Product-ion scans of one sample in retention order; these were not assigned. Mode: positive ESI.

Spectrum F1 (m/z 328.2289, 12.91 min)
(98.0888,603); (99.0856,94); (103.0521,84); (105.0316,89); (107.0416,37); (294.9395,59); (302.0546,14); (325.6634,75); (325.8691,30); (326.1592,87); (328.2284,999)

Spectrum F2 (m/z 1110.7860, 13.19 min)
(158.9638,154); (294.9411,45); (430.9130,999); (431.9133,74); (566.8903,373); (567.8945,24); (702.8674,286); (703.8542,40); (838.8425,565); (839.1172,22); (839.8431,79); (974.8128,62)

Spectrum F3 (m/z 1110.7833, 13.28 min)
(158.9637,113); (294.9418,39); (430.9121,999); (431.9206,95); (566.8870,349); (702.8580,263); (703.8633,37); (838.8354,539); (839.8539,58); (974.8002,56)

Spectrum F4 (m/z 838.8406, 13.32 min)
(430.9129,999); (431.9210,249); (432.9125,101); (566.8825,48)

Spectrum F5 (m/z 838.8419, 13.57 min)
(158.9602,44); (294.9433,22); (430.9165,999); (431.9189,319); (432.9212,116); (566.9048,38)

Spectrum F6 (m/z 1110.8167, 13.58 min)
(158.9681,81); (294.9328,40); (430.9117,999); (431.9182,54); (566.8910,278); (702.8604,225); (703.8701,23); (838.8407,422); (839.8343,71); (974.7953,69)

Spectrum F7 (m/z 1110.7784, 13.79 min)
(158.9655,113); (294.9383,33); (430.9129,999); (431.9177,41); (566.8850,262); (702.8623,234); (703.8611,37); (838.8336,434); (839.8326,68); (974.8035,51)

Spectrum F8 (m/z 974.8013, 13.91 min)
(158.9577,39); (430.9129,999); (431.9174,248); (432.9077,106); (566.8862,96); (567.8967,26); (702.8633,70); (703.8562,32); (704.8754,28); (838.8098,20)

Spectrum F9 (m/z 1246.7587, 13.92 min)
(158.9646,33); (294.9421,27); (430.9133,999); (431.9319,46); (566.8837,62); (702.8682,334); (703.8683,55); (838.8414,251); (839.8427,36); (974.8100,430); (975.8130,88); (976.8032,24); (1110.7823,81); (1111.7834,25)

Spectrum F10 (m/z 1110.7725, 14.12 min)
(158.9642,155); (294.9391,49); (430.9119,999); (431.9164,66); (566.8879,364); (567.0536,20); (567.8965,41); (702.8599,278); (703.8640,52); (838.8373,481); (839.8317,84); (840.8392,21); (974.8074,55)

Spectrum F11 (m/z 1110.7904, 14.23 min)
(158.9609,159); (294.9413,47); (430.9120,999); (431.9174,63); (566.8882,293); (567.8881,41); (702.8652,184); (703.8554,32); (838.8320,433); (839.8258,42); (974.8174,28)

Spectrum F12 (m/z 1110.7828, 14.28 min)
(158.9639,132); (294.9334,39); (430.9124,999); (431.9172,53); (566.8896,343); (567.8823,25); (702.8619,226); (703.8663,23); (838.8341,429); (839.8467,55); (840.8233,23); (974.8199,62)

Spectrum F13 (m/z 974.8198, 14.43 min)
(430.9128,999); (431.9136,206); (432.9223,47); (566.8920,43); (567.8889,44); (702.8695,108); (703.8588,21); (704.8818,21)

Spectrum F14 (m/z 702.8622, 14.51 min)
(158.9639,111); (294.9413,107); (430.9126,999); (431.9144,87)

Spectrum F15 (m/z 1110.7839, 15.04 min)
(158.9640,168); (294.9405,288); (362.9232,217); (430.9125,999); (431.9118,88); (566.8861,413); (567.8889,48); (634.8732,95); (702.8562,365); (770.8638,43); (838.8364,593); (839.8450,82); (906.8194,43); (974.8071,89)

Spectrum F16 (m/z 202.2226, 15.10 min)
(100.1062,721); (109.0866,91); (109.9375,22); (142.1590,999); (143.1686,109)

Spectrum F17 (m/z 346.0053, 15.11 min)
(97.0712,287); (98.0782,156); (99.0888,155); (109.9956,79); (111.0891,162); (112.0955,889); (113.0925,138); (114.9306,77); (115.9743,153); (160.0152,76); (258.0365,180); (291.0986,83); (302.0162,999); (303.0176,170)

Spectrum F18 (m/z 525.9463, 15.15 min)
(271.9507,39); (301.9770,36); (345.9829,419); (346.9910,78); (385.2831,85); (387.2857,75); (389.9730,999); (390.9769,131); (391.9734,59); (431.9731,60); (457.9724,45); (481.2187,48); (506.3734,45); (525.9475,77)

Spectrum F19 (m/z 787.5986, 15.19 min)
(104.1040,117); (125.0167,50); (184.0775,74); (304.9391,30); (491.9216,36); (500.0344,36); (604.9218,28); (636.9740,32); (649.5682,29); (673.8658,36); (693.5715,44); (722.2037,31); (738.9424,36); (787.5945,999)

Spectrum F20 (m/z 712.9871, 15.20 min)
(301.9937,108); (312.9156,159); (352.9298,107); (389.9631,141); (396.9470,103); (458.9351,108); (625.0113,119); (626.8838,133); (629.9125,125); (667.0016,109); (669.0005,999); (670.0036,272); (671.8723,168); (712.9803,290)

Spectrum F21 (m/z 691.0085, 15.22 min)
(112.0918,373); (305.0302,260); (345.9987,533); (346.9864,273); (360.9624,266); (389.9606,713); (495.8617,286); (568.8795,446); (580.8494,260); (603.0242,293); (641.9335,273); (644.0155,320); (647.0357,999); (647.9986,626)

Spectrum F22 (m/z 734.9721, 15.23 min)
(344.9825,147); (345.9991,154); (389.9776,182); (411.9428,138); (530.9783,145); (646.9950,551); (648.0101,261); (689.0010,271); (690.9912,999); (691.9998,261); (702.8690,138); (732.5803,723); (732.9542,128); (734.9691,885)

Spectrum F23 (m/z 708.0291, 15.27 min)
(112.0936,170); (141.0961,58); (346.0127,229); (347.0135,98); (348.0307,59); (603.0308,238); (645.0396,65); (647.0205,999); (648.0262,272); (667.0054,69); (691.0143,547); (692.0039,170); (693.0374,68); (705.5900,107)

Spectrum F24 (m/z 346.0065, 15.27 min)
(97.0703,79); (98.0759,94); (99.0849,140); (102.0528,43); (111.0899,102); (112.0981,549); (113.1045,44); (114.9280,46); (116.9771,64); (145.9854,64); (160.0309,33); (258.0299,144); (302.0179,999); (303.0209,103)

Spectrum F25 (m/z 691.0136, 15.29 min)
(184.1093,135); (264.1436,165); (302.0126,156); (346.0041,241); (347.0106,191); (348.9937,135); (438.8018,165); (601.0473,179); (603.0136,767); (606.8433,176); (647.0248,999); (647.2449,200); (648.0274,394); (673.8948,197)

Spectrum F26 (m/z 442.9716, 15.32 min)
(116.9639,248); (291.9256,396); (324.0107,347); (329.9890,405); (333.9461,297); (339.1701,339); (344.1551,264); (355.1838,363); (367.2848,297); (372.4371,405); (373.9530,999); (381.3976,314); (399.8642,281); (425.3004,248)

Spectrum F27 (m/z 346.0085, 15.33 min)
(95.0516,50); (96.0625,65); (97.0712,302); (99.0859,245); (99.9386,63); (111.0931,189); (112.0998,999); (112.9813,70); (114.9670,61); (258.0296,359); (288.0083,54); (302.0199,899); (303.0149,86); (346.0132,159)

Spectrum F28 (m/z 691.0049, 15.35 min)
(273.9498,131); (320.0008,142); (346.0062,145); (389.9789,176); (429.9264,167); (575.9378,142); (586.0392,170); (602.3051,165); (603.0349,710); (634.8611,193); (645.0339,221); (646.0370,182); (647.0235,999); (648.0145,451)

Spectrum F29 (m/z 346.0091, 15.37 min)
(97.0724,300); (97.9551,37); (98.0732,91); (111.0872,119); (112.0968,681); (113.1032,77); (116.9635,35); (186.0016,45); (258.0304,234); (259.0322,57); (300.0042,35); (302.0147,999); (303.0177,131); (346.0100,116)

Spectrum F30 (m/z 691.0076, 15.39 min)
(113.1054,147); (298.3723,160); (302.0322,152); (303.0266,160); (346.0031,175); (347.0148,276); (349.0136,242); (389.9859,136); (469.0395,136); (573.0140,240); (603.0382,286); (604.0058,206); (647.0200,999); (648.0200,358)

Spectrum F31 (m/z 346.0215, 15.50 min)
(95.0494,109); (97.0702,290); (99.0930,53); (111.0887,400); (112.0967,751); (116.9810,199); (128.9892,63); (130.9484,55); (248.9349,51); (258.0277,526); (261.0165,86); (300.0292,91); (302.0182,999); (303.0219,192)

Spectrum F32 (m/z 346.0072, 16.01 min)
(97.0694,431); (101.9728,59); (102.0458,59); (111.1045,150); (112.0981,806); (113.1001,73); (114.0009,73); (117.9857,54); (158.0240,85); (258.0361,470); (272.9101,62); (296.9531,70); (302.0180,999); (303.0190,119)

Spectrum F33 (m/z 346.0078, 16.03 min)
(95.0539,99); (97.0733,181); (111.1026,130); (112.0966,506); (113.0938,69); (116.0717,66); (121.0912,65); (130.9592,99); (131.9791,82); (132.9816,66); (134.0279,68); (258.0271,124); (302.0210,999); (303.0225,215)

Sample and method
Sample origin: Homo sapiens
Acquired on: micrOTOF-Q II
Study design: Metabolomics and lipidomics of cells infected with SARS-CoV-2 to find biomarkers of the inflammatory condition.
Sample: method: HPLC-MS, micrOTOF-Q II
Data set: Study on the metabolomics and lipidomics approach of cells infected by SARS-CoV-2 virus (Brazil)
